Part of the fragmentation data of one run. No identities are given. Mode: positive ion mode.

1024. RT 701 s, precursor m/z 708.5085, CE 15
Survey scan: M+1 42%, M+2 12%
251.0478 <0.02>
327.0777 <0.10>
328.0808 <0.03>
383.1390 <0.19>
384.1413 <0.06>
439.2008 <0.42>
440.2039 <0.12>
441.2037 <0.02>
495.2633 <1.00>
496.2670 <0.34>
497.2698 <0.07>
551.3253 <0.58>
552.3287 <0.22>
553.3311 <0.04>
607.3876 <0.59>
608.3823 <0.08>
608.3936 <0.17>
609.3945 <0.04>
663.4488 <0.76>
664.4537 <0.36>
665.4581 <0.09>
708.5063 <0.08>

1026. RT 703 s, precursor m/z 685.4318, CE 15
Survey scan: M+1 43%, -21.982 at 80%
589.0493 <0.01>
685.4308 <1.00>

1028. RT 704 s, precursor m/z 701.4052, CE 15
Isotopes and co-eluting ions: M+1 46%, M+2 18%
180.1047 <0.01>
184.0690 <0.01>
184.0748 <0.02>
253.1885 <0.01>
354.0610 <0.01>
383.1341 <0.01>
428.1991 <0.01>
439.2004 <0.04>
474.7905 <0.01>
495.2636 <0.04>
519.0643 <0.01>
551.3188 <0.02>
551.3342 <0.01>
560.0043 <0.01>
607.3958 <0.03>
626.9398 <0.01>
631.0344 <0.01>
660.7430 <0.01>
663.4368 <0.01>
663.4506 <0.03>
666.3505 <0.01>
699.4349 <0.01>
701.4075 <1.00>

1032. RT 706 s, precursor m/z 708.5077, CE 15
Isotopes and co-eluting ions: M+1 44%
327.0769 <0.10>
383.1388 <0.22>
384.1423 <0.05>
439.2017 <0.45>
440.2022 <0.13>
441.2086 <0.02>
495.2634 <1.00>
496.2663 <0.37>
497.2682 <0.05>
497.2784 <0.02>
551.3253 <0.58>
552.3301 <0.23>
553.3337 <0.06>
607.3881 <0.55>
608.3905 <0.20>
609.4001 <0.05>
663.4496 <0.70>
664.4545 <0.33>
665.4519 <0.07>
708.5076 <0.11>

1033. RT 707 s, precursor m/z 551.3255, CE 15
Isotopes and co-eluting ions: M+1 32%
251.0465 <0.03>
327.0763 <0.87>
328.0796 <0.15>
328.0873 <0.09>
383.1400 <0.56>
384.1390 <0.11>
384.1454 <0.11>
385.1492 <0.03>
439.2016 <0.74>
440.2044 <0.21>
441.2047 <0.05>
491.4459 <0.02>
495.2616 <1.00>
495.3268 <0.03>
496.2667 <0.42>
496.2972 <0.03>
497.2763 <0.02>
551.3214 <0.20>

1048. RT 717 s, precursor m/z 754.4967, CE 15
184.0753 <0.76>
221.2441 <0.53>
304.1936 <0.70>
308.9409 <0.63>
315.1985 <0.48>
344.7202 <0.43>
416.2537 <0.52>
439.2493 <0.49>
465.9470 <0.40>
489.2363 <0.69>
509.4489 <0.43>
528.9146 <0.63>
567.6661 <0.48>
589.1248 <0.98>
602.0222 <0.51>
623.0351 <0.50>
625.8677 <0.60>
626.7811 <0.56>
630.9083 <0.57>
651.3939 <0.40>
656.4541 <0.46>
668.5763 <0.80>
670.7467 <1.00>
720.4407 <0.42>
720.4584 <0.56>
725.6486 <0.51>
735.2559 <0.69>
736.0601 <0.88>

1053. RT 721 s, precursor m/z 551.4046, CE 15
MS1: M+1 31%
184.0713 <0.12>
262.2524 <0.05>
265.9134 <0.08>
279.2091 <0.06>
288.2066 <0.05>
327.0766 <0.09>
347.2787 <0.11>
353.3252 <0.09>
356.9957 <0.08>
368.9986 <0.05>
383.1365 <0.11>
384.1409 <0.12>
405.9996 <0.09>
439.2482 <0.09>
440.2028 <0.21>
444.2911 <0.15>
444.3029 <0.20>
491.3864 <0.25>
492.3722 <0.11>
492.3902 <0.16>
495.2702 <0.10>
507.2764 <0.05>
537.3718 <0.14>
551.4049 <1.00>

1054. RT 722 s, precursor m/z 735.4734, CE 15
89.0605 <0.43>
184.0720 <0.29>
203.1091 <0.27>
356.7711 <0.29>
414.9171 <0.57>
432.9296 <0.44>
442.2599 <0.74>
462.2684 <0.41>
482.3098 <0.32>
491.2834 <0.25>
497.2716 <0.28>
523.9740 <0.29>
525.3123 <0.25>
570.1001 <0.48>
575.5064 <0.26>
586.8596 <0.27>
634.9054 <0.29>
639.7831 <0.45>
647.4161 <0.49>
653.9912 <0.65>
670.3053 <0.37>
695.4217 <0.41>
708.1265 <0.42>
717.3610 <0.26>
721.4160 <0.26>
725.4323 <0.32>
731.9160 <0.28>
735.4659 <1.00>

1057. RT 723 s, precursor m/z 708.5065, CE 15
307.1053 <0.08>
383.1396 <0.14>
439.2010 <0.46>
468.9608 <0.08>
495.2633 <1.00>
496.2653 <0.42>
497.2703 <0.09>
551.3162 <0.13>
551.3271 <0.46>
551.3380 <0.11>
552.3328 <0.28>
553.3276 <0.10>
560.5369 <0.18>
587.3596 <0.09>
596.6990 <0.07>
603.3615 <0.11>
607.3862 <0.63>
608.3887 <0.34>
609.4013 <0.09>
629.8877 <0.07>
663.4482 <0.73>
663.4686 <0.08>
664.4389 <0.13>
664.4540 <0.20>
688.6338 <0.08>
691.1808 <0.09>
693.1509 <0.07>
708.5151 <0.07>

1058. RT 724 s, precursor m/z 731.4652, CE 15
89.0597 <0.51>
341.6576 <0.55>
388.8011 <0.59>
397.2488 <0.94>
404.2401 <0.72>
406.9410 <0.60>
413.9560 <0.69>
437.1888 <0.65>
442.7710 <0.81>
457.7862 <0.59>
464.2903 <0.49>
480.5208 <0.59>
516.0439 <0.69>
521.2876 <0.50>
533.8391 <0.77>
563.6871 <0.90>
569.5398 <0.47>
580.8345 <0.59>
592.3666 <0.57>
666.4096 <0.80>
685.5325 <0.51>
704.7842 <0.48>
707.5959 <0.75>
709.1324 <0.83>
709.1890 <0.65>
719.7847 <0.59>
723.7632 <0.57>
723.9495 <1.00>

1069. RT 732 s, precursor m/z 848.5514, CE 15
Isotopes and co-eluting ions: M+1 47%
162.9572 <0.07>
184.0747 <0.13>
253.1512 <0.05>
491.0511 <0.08>
573.9973 <0.05>
578.3539 <0.07>
599.4952 <0.10>
600.5104 <0.06>
617.3730 <0.05>
627.5448 <0.07>
629.5355 <0.05>
643.3959 <0.06>
665.4846 <0.14>
665.5352 <0.06>
667.5208 <0.05>
782.5497 <0.19>
782.5637 <0.31>
783.5714 <0.07>
789.4534 <0.07>
789.4792 <0.74>
790.4819 <0.45>
790.5051 <0.05>
791.4680 <0.07>
791.4859 <0.13>
791.5051 <0.07>
834.1357 <0.07>
848.5446 <1.00>
848.5637 <0.84>

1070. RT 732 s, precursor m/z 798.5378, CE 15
137.8369 <0.05>
184.0750 <0.16>
356.4002 <0.07>
438.8336 <0.06>
477.2868 <0.06>
477.6930 <0.06>
518.8102 <0.05>
532.9232 <0.06>
579.7730 <0.05>
584.3538 <0.06>
584.3806 <0.06>
619.0955 <0.10>
632.1992 <0.11>
633.1336 <0.12>
694.4164 <0.07>
698.4284 <0.05>
709.4220 <0.08>
715.1218 <0.08>
739.4553 <0.62>
739.4822 <0.09>
740.4650 <0.21>
740.4756 <0.09>
741.4646 <0.19>
746.2711 <0.16>
781.4880 <0.05>
796.5027 <0.07>
796.7392 <0.06>
798.5381 <1.00>

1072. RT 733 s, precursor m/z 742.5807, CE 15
86.0967 <0.53>
107.0876 <0.34>
184.0717 <1.00>
379.2320 <0.28>
379.7391 <0.31>
387.7568 <0.44>
441.2631 <0.47>
505.2206 <0.30>
505.2894 <0.37>
526.0337 <0.28>
535.5308 <0.38>
592.3871 <0.28>
606.3918 <0.33>
620.4781 <0.38>
630.7411 <0.40>
632.4955 <0.79>
637.4799 <0.38>
650.4185 <0.68>
673.1697 <0.52>
684.4285 <0.42>
692.6467 <0.46>
700.6223 <0.28>
701.6778 <0.41>
715.1108 <0.38>
715.4479 <0.30>
721.4760 <0.44>
731.8655 <0.51>
740.9608 <0.42>

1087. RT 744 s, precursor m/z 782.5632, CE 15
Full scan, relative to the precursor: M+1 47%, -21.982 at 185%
86.0958 <0.07>
124.9993 <0.07>
146.9827 <0.10>
184.0732 <0.47>
185.0742 <0.03>
267.7130 <0.02>
483.2871 <0.03>
577.5151 <0.17>
578.5129 <0.08>
578.5239 <0.06>
579.5133 <0.04>
579.5282 <0.03>
580.8333 <0.02>
593.2567 <0.04>
599.4982 <0.39>
599.5109 <0.09>
600.4926 <0.16>
600.5077 <0.07>
612.4907 <0.02>
620.0446 <0.03>
676.7587 <0.03>
723.4902 <0.31>
723.5095 <0.05>
724.4918 <0.14>
725.4854 <0.04>
729.2139 <0.04>
749.4905 <0.03>
782.5613 <1.00>

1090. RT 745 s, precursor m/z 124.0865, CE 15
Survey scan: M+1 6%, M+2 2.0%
58.2162 <0.45>
61.9064 <0.24>
83.0603 <0.84>
124.0901 <1.00>

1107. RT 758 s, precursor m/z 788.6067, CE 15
86.0967 <0.08>
124.9990 <0.05>
184.0726 <1.00>
185.0753 <0.21>
186.0781 <0.04>
782.5649 <0.02>
786.5950 <0.03>
788.6107 <0.10>

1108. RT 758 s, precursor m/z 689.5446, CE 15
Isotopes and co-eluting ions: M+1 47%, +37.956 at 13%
135.0044 <0.01>
227.1233 <0.01>
386.9029 <0.01>
387.2352 <0.01>
392.9351 <0.01>
396.2278 <0.01>
408.3237 <0.01>
416.4008 <0.01>
417.8408 <0.01>
436.5153 <0.01>
460.2728 <0.01>
505.7908 <0.01>
518.6061 <0.01>
525.6055 <0.01>
544.6722 <0.02>
547.6550 <0.01>
582.8874 <0.01>
597.2868 <0.01>
602.0266 <0.01>
605.3603 <0.01>
609.3730 <0.01>
620.8696 <0.01>
625.5234 <0.01>
653.0214 <0.01>
669.1570 <0.01>
672.9760 <0.01>
674.4031 <0.01>
689.5460 <1.00>

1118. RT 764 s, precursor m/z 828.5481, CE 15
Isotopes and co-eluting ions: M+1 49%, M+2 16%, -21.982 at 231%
146.9821 <0.05>
184.0725 <0.09>
513.2397 <0.02>
523.3196 <0.02>
623.4974 <0.06>
623.5123 <0.03>
624.4960 <0.03>
624.5085 <0.03>
645.4818 <0.76>
646.4802 <0.25>
646.4923 <0.16>
647.4778 <0.02>
647.4888 <0.06>
769.4743 <0.53>
770.4700 <0.14>
770.4864 <0.14>
771.4680 <0.02>
771.4899 <0.03>
828.5458 <1.00>

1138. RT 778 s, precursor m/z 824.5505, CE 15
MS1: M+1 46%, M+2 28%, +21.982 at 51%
89.0623 <0.03>
159.1195 <0.04>
184.0697 <0.07>
184.0766 <0.06>
567.6693 <0.03>
623.4992 <0.04>
625.3470 <0.04>
642.4650 <0.02>
642.4837 <0.02>
645.4698 <0.04>
645.4871 <0.21>
667.7253 <0.02>
693.4273 <0.03>
740.1064 <0.02>
744.0496 <0.02>
764.2232 <0.02>
765.3069 <0.02>
765.4710 <0.19>
765.4871 <0.15>
766.4851 <0.22>
767.4617 <0.05>
767.4986 <0.07>
768.4834 <0.04>
769.4540 <0.02>
769.4815 <0.07>
792.4832 <0.03>
808.5862 <0.02>
824.5498 <1.00>

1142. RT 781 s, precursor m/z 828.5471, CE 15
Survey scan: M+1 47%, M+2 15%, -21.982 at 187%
117.0713 <0.01>
146.9820 <0.02>
184.0738 <0.03>
513.2332 <0.04>
623.4948 <0.04>
624.5046 <0.04>
645.4822 <0.67>
646.4835 <0.23>
647.4792 <0.03>
647.4893 <0.06>
766.9810 <0.02>
769.4711 <0.36>
770.4689 <0.07>
770.4827 <0.14>
771.4811 <0.02>
793.8438 <0.01>
828.5460 <1.00>

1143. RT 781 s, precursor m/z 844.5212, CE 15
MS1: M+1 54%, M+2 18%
86.0962 <0.02>
91.0552 <0.02>
93.0696 <0.01>
162.9538 <0.02>
395.2439 <0.02>
454.3323 <0.01>
520.6184 <0.02>
524.9379 <0.01>
526.8138 <0.02>
623.4871 <0.03>
623.5064 <0.01>
624.5106 <0.02>
645.3828 <0.01>
661.4407 <0.01>
661.4560 <0.05>
662.4540 <0.04>
663.4556 <0.01>
665.0527 <0.01>
727.9355 <0.02>
744.7361 <0.01>
760.3002 <0.02>
785.4449 <0.49>
786.4496 <0.28>
787.4540 <0.15>
788.4725 <0.02>
820.8284 <0.02>
829.8646 <0.02>
844.5194 <1.00>

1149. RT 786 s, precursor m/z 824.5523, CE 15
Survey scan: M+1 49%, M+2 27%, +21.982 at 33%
93.0725 <0.02>
125.0003 <0.02>
129.0681 <0.02>
184.0710 <0.05>
184.0765 <0.03>
464.8557 <0.02>
471.0154 <0.02>
555.3612 <0.03>
575.7001 <0.04>
603.5392 <0.03>
625.5054 <0.03>
625.5182 <0.02>
641.4914 <0.02>
642.4805 <0.02>
645.4745 <0.11>
659.7420 <0.03>
679.0982 <0.02>
765.4774 <0.65>
766.4752 <0.17>
766.4906 <0.12>
767.4767 <0.11>
767.4979 <0.08>
768.4830 <0.03>
769.4839 <0.02>
790.9089 <0.02>
797.9028 <0.02>
802.5276 <0.02>
824.5503 <1.00>

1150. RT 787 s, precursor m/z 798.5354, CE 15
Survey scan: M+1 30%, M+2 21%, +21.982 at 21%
162.9557 <0.05>
184.0683 <0.06>
184.0748 <0.10>
184.0794 <0.04>
300.1711 <0.04>
428.2475 <0.06>
467.2502 <0.04>
482.9542 <0.06>
503.1153 <0.05>
519.6521 <0.06>
534.3275 <0.05>
585.0511 <0.05>
601.9675 <0.06>
607.3632 <0.05>
615.4950 <0.04>
635.4448 <0.05>
685.4000 <0.08>
716.2067 <0.06>
722.3503 <0.04>
727.1325 <0.04>
739.4586 <0.62>
740.4630 <0.17>
740.4818 <0.04>
741.4512 <0.04>
741.4663 <0.15>
742.4725 <0.04>
758.5179 <0.04>
798.5410 <1.00>

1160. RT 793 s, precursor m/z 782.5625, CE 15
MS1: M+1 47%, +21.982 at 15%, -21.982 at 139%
86.0963 <0.06>
124.9994 <0.06>
135.1184 <0.02>
146.9812 <0.09>
184.0727 <0.61>
467.2448 <0.03>
499.4780 <0.01>
577.5153 <0.16>
578.5178 <0.05>
578.5300 <0.02>
599.4979 <0.29>
600.4987 <0.16>
600.5115 <0.03>
601.5088 <0.02>
625.5054 <0.02>
635.8856 <0.02>
670.9047 <0.01>
679.9186 <0.02>
722.4617 <0.02>
723.4886 <0.30>
724.4966 <0.15>
725.4899 <0.02>
725.5019 <0.02>
741.7887 <0.02>
774.3221 <0.02>
778.5967 <0.02>
779.5618 <0.02>
782.5618 <1.00>

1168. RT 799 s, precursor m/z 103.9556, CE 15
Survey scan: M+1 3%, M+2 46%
58.7803 <1.00>
59.3000 <0.45>
81.0463 <0.41>
87.7805 <0.59>

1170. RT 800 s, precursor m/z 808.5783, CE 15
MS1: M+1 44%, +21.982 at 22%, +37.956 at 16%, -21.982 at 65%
86.0968 <0.08>
124.9990 <0.03>
146.9799 <0.06>
146.9845 <0.03>
184.0729 <0.71>
185.0756 <0.07>
603.5325 <0.12>
604.5281 <0.03>
604.5402 <0.04>
605.5417 <0.02>
625.5121 <0.45>
626.5164 <0.19>
627.5212 <0.04>
628.5218 <0.02>
749.5052 <0.35>
750.5076 <0.13>
750.5190 <0.05>
751.5107 <0.04>
808.5778 <1.00>

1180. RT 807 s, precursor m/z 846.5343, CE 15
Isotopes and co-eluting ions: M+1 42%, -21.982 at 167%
86.0962 <0.02>
184.0730 <0.07>
597.4788 <0.02>
602.2784 <0.02>
625.5104 <0.03>
662.4624 <0.02>
663.4684 <0.04>
663.5259 <0.02>
664.4761 <0.02>
665.4727 <0.02>
677.2933 <0.02>
721.4727 <0.02>
778.5304 <0.05>
780.5318 <0.02>
780.5507 <0.04>
781.5391 <0.02>
782.5593 <0.02>
785.4461 <0.04>
786.4509 <0.23>
787.4598 <0.52>
788.4640 <0.28>
789.4691 <0.14>
789.4896 <0.06>
790.4761 <0.06>
828.5525 <0.02>
844.5223 <0.04>
844.5402 <0.02>
846.5342 <1.00>

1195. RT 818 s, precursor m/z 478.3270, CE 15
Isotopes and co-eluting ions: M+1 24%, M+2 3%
86.0965 <0.05>
109.9816 <0.05>
110.9744 <0.09>
124.9995 <0.13>
126.0046 <0.05>
136.9998 <0.06>
137.0459 <0.05>
163.0132 <0.12>
183.9794 <0.08>
201.2306 <0.06>
202.0521 <0.08>
253.0348 <0.06>
273.2769 <0.07>
286.0904 <0.05>
303.8752 <0.06>
310.2457 <0.05>
330.9824 <0.05>
336.0446 <0.06>
339.8012 <0.05>
343.1858 <0.09>
352.9238 <0.05>
375.2251 <0.06>
408.0234 <0.05>
415.2276 <0.07>
419.2574 <0.09>
461.2390 <0.07>
478.3210 <0.51>
478.3293 <1.00>

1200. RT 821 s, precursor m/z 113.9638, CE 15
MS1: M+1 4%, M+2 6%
60.9805 <1.00>
62.9582 <0.46>
69.0024 <0.56>
72.9353 <0.73>
81.0079 <0.34>
83.0942 <0.78>
89.0435 <0.48>
96.9684 <0.49>
103.0209 <0.54>
106.1141 <0.41>
108.0510 <0.63>

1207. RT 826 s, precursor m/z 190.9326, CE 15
107.0488 <0.90>
107.9030 <0.38>
108.9615 <0.50>
109.9288 <0.49>
111.9660 <0.48>
113.9639 <0.54>
118.8993 <0.90>
134.9539 <1.00>
135.0390 <0.52>
135.0466 <0.68>
138.9415 <0.38>
149.9101 <0.36>
149.9479 <0.67>
151.1799 <0.41>
151.9162 <0.67>
165.9316 <0.92>

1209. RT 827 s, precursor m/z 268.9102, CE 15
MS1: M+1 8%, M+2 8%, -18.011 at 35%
73.0908 <0.30>
115.0062 <0.19>
118.9205 <0.32>
124.8757 <0.17>
128.8728 <0.23>
132.9064 <0.57>
133.9026 <0.21>
139.8642 <0.27>
144.8992 <0.22>
147.1289 <0.21>
150.9102 <0.24>
155.8599 <0.32>
157.8877 <0.28>
167.9204 <0.58>
169.8680 <1.00>
172.8663 <0.27>
180.8630 <0.28>
185.8785 <0.24>
185.8845 <0.35>
187.8751 <0.35>
199.8731 <0.27>
218.1359 <0.24>
221.9975 <0.21>
226.8235 <0.22>
227.9024 <0.26>
240.0894 <0.23>
246.0213 <0.19>
256.7909 <0.24>

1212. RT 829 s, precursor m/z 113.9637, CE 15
68.0982 <0.49>
79.0091 <0.53>
83.8853 <0.52>
89.9657 <1.00>

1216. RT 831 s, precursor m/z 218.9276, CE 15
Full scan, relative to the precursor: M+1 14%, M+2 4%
72.9603 <0.27>
84.9928 <0.29>
109.9654 <0.35>
120.9533 <0.61>
125.9623 <0.46>
128.0622 <0.36>
132.9025 <0.64>
133.9131 <0.52>
134.9018 <0.35>
136.0231 <0.45>
138.9624 <0.39>
139.0945 <0.36>
150.9173 <1.00>
151.8645 <0.25>
151.9100 <0.27>
169.1780 <0.27>
180.0004 <0.39>
189.9606 <0.29>
200.8637 <0.27>
201.0408 <0.43>
201.8681 <0.50>
204.0804 <0.77>
205.0870 <0.43>
217.0851 <0.80>
217.0918 <0.36>

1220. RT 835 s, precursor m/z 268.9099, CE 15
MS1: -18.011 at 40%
76.0198 <0.42>
109.8951 <0.22>
111.9013 <0.21>
112.8999 <0.21>
113.1090 <0.36>
132.9038 <0.22>
133.9122 <0.21>
140.8733 <0.48>
150.9137 <0.68>
153.9135 <0.43>
159.8652 <0.30>
167.9340 <0.44>
171.8616 <0.36>
172.8598 <0.52>
174.8983 <0.43>
182.7787 <1.00>
186.9196 <0.34>
187.8816 <0.27>
195.8747 <0.30>
198.9272 <0.26>
209.8685 <0.27>
210.8819 <0.43>
221.0301 <0.25>
228.8915 <0.71>
230.8800 <0.25>
234.1392 <0.40>
243.1980 <0.30>
265.8546 <0.29>

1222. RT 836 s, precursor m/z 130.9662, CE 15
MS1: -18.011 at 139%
104.0512 <1.00>

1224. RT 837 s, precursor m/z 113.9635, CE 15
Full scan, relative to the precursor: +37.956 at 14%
59.8668 <0.40>
69.4503 <0.50>
69.7507 <0.39>
71.2605 <0.56>
73.4663 <0.38>
77.1531 <0.38>
77.2423 <0.42>
77.5010 <0.44>
90.7337 <0.50>
91.3077 <0.45>
99.2105 <1.00>
100.7914 <0.39>
105.8427 <0.48>
107.6454 <0.35>
108.6777 <0.89>
109.3009 <0.52>

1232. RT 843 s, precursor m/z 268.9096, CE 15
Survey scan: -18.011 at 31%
111.9699 <0.42>
112.8999 <0.42>
132.9039 <0.63>
139.8669 <0.60>
144.8657 <0.54>
150.9117 <0.55>
150.9157 <0.83>
153.8652 <0.44>
167.9249 <0.38>
168.8650 <0.45>
168.8690 <0.76>
169.8708 <0.37>
173.8706 <0.69>
174.8986 <0.73>
188.0597 <0.46>
190.9300 <0.60>
192.8728 <1.00>
194.8668 <0.46>
198.8606 <0.50>
199.8622 <0.44>
199.8746 <0.75>
207.9022 <0.63>
210.8786 <0.90>
211.8807 <0.46>
217.7780 <0.52>
232.8534 <0.44>
246.8271 <0.40>
257.3092 <0.85>

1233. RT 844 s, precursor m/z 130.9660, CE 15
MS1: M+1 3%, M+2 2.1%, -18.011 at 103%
100.4692 <1.00>

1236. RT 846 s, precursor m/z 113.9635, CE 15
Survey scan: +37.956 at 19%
67.9060 <0.68>
90.0130 <0.68>
102.0963 <0.54>
104.8937 <1.00>

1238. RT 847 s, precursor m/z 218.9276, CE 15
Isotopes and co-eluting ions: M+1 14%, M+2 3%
97.9324 <0.45>
122.9489 <0.57>
127.1498 <0.55>
130.9070 <0.48>
132.9037 <0.43>
134.9198 <0.74>
136.0205 <0.45>
136.9320 <0.36>
142.9105 <0.33>
143.8596 <0.36>
151.9209 <0.62>
158.9628 <0.43>
161.9638 <1.00>
191.8734 <0.60>
202.0776 <0.43>
209.8756 <0.38>

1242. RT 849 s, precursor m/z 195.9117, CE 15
70.8800 <0.67>
72.9371 <0.70>
74.9357 <0.40>
87.0147 <0.70>
89.9402 <0.50>
102.9288 <0.45>
104.9560 <0.58>
109.9455 <0.38>
113.0195 <0.35>
116.9744 <0.67>
130.0643 <0.80>
136.0463 <0.65>
142.9993 <0.35>
145.1529 <1.00>
147.0166 <0.95>
148.9829 <0.35>
152.8915 <0.67>
161.2070 <0.88>
173.1176 <0.70>
182.0990 <0.38>

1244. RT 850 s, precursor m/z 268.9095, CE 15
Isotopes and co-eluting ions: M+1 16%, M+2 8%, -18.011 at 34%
133.1664 <0.57>
140.8733 <0.34>
143.8608 <0.46>
144.8665 <0.72>
149.9039 <0.36>
157.0198 <0.39>
166.9358 <0.46>
167.8604 <0.49>
168.9210 <0.38>
169.8608 <0.49>
176.8664 <0.56>
179.8899 <0.31>
183.1138 <0.31>
184.8624 <0.31>
185.8813 <0.39>
187.8855 <0.31>
192.8688 <0.74>
194.0958 <0.92>
195.8250 <0.52>
203.8480 <0.72>
208.0294 <1.00>
208.8836 <0.39>
210.8805 <0.89>
212.8714 <0.80>
214.8824 <0.39>
228.8920 <0.39>
262.9462 <0.62>
264.8042 <0.57>

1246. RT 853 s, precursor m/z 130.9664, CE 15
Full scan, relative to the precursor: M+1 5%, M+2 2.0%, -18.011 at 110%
123.4410 <1.00>

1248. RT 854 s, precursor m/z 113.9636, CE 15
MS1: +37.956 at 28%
61.8874 <0.64>
66.8934 <1.00>
70.9025 <0.81>
94.9287 <0.85>

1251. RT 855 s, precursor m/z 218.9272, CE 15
70.9592 <0.52>
71.9531 <0.51>
72.9371 <0.34>
106.9782 <0.36>
111.0425 <0.55>
111.8943 <0.43>
112.0894 <0.29>
129.9573 <0.31>
132.9038 <0.32>
133.9088 <0.38>
133.9133 <0.59>
134.9195 <0.41>
135.9093 <0.33>
136.9299 <0.60>
138.9216 <0.45>
138.9629 <0.45>
143.0712 <0.50>
149.9247 <0.33>
150.9134 <1.00>
175.0984 <0.78>
177.0495 <0.38>
179.0806 <0.29>
189.0499 <0.67>
202.8442 <0.24>
217.0883 <0.62>

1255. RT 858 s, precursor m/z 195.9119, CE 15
72.9360 <0.50>
96.9624 <0.60>
113.9660 <0.52>
133.1232 <0.56>
137.8678 <0.68>
137.9807 <1.00>
140.9563 <0.88>

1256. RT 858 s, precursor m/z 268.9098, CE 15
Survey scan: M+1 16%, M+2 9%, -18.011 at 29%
128.8716 <0.46>
132.9771 <0.30>
136.0777 <0.31>
139.8641 <0.25>
140.9147 <0.26>
149.9221 <0.25>
150.9136 <0.77>
152.8830 <0.26>
155.8572 <0.80>
166.9312 <1.00>
167.9168 <0.29>
169.8727 <0.75>
171.1205 <0.25>
174.8955 <0.35>
178.9264 <0.32>
185.8865 <0.35>
192.8712 <0.96>
198.8317 <0.29>
198.9310 <0.58>
201.8700 <0.86>
205.8774 <0.59>
209.8718 <0.30>
210.8736 <0.32>
210.8820 <0.69>
211.8711 <0.38>
237.1756 <0.32>
248.8251 <0.31>
264.8004 <0.25>

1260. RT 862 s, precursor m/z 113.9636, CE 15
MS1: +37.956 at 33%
81.0383 <0.26>
101.0056 <0.44>
102.0142 <0.39>
111.1211 <1.00>

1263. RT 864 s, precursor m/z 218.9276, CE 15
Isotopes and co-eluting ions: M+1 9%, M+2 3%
72.9371 <0.21>
100.9183 <0.16>
111.8924 <0.16>
120.9504 <0.19>
130.8977 <0.21>
130.9334 <0.23>
133.9102 <0.73>
134.1722 <0.20>
137.9779 <0.24>
138.0579 <0.20>
138.9655 <0.24>
144.9097 <0.40>
151.9225 <0.14>
151.9277 <0.34>
169.9313 <1.00>
207.1075 <0.17>
209.9720 <0.29>

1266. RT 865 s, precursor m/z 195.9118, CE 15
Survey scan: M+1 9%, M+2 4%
52.9307 <0.32>
71.9206 <0.98>
73.0018 <1.00>
80.8848 <0.36>
88.9207 <0.59>
99.0870 <0.93>
113.9637 <0.43>
124.9634 <0.70>
134.1766 <0.45>
135.9709 <0.34>
136.9324 <0.41>
136.9913 <0.57>
138.9639 <0.39>
144.8945 <0.55>
150.9137 <0.48>
152.9207 <0.43>
154.0348 <0.36>
156.9603 <0.50>
160.8258 <0.43>
186.1227 <0.40>
186.7756 <0.55>

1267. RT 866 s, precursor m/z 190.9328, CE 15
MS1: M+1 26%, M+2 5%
72.9614 <0.37>
107.0475 <1.00>
123.0796 <0.31>
124.9633 <0.32>
132.8974 <0.42>
132.9037 <0.21>
133.9015 <0.36>
139.0247 <0.36>
150.9132 <0.46>
167.0289 <0.35>
168.9246 <0.20>
174.1443 <0.19>

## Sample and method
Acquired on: Waters SYNAPT G2-S
